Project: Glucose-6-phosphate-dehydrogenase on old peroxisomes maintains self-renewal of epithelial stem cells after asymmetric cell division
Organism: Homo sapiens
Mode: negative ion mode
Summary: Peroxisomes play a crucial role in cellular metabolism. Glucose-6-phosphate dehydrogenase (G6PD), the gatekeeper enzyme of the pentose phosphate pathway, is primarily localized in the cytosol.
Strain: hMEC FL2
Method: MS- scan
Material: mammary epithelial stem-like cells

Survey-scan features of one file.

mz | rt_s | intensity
523.100 | 39 | 4.3e3
456.100 | 42 | 3.7e3
431.000 | 53 | 1.1e3
591.000 | 70 | 5.8e2
404.000 | 87 | 6.0e2
509.000 | 93 | 7.0e2
576.900 | 112 | 4.3e2
641.400 | 168 | 1.2e3
573.400 | 174 | 2.6e4
574.400 | 182 | 5.7e3
599.200 | 182 | 5.5e2
573.400 | 219 | 3.3e3
573.400 | 286 | 9.2e2
688.400 | 667 | 3.9e3
768.400 | 794 | 2.1e3
858.700 | 922 | 3.8e3
856.700 | 1021 | 2.3e3
859.700 | 1054 | 1.9e3
401.900 | 1127 | 4.8e2
520.900 | 1231 | 5.3e2
401.900 | 1236 | 4.8e2
442.900 | 1270 | 3.6e2
402.000 | 1298 | 4.5e2
520.900 | 1307 | 1.8e3
520.900 | 1371 | 1.7e3
588.900 | 1441 | 5.1e2
452.900 | 1444 | 6.1e2
401.900 | 1444 | 5.8e2
452.900 | 1492 | 8.6e2
520.900 | 1511 | 8.9e2
400.900 | 1528 | 5.7e2
520.900 | 1553 | 9.1e2
452.900 | 1593 | 1.2e3
808.800 | 1593 | 6.9e2
400.800 | 1598 | 7.7e2
411.800 | 1643 | 2.6e2
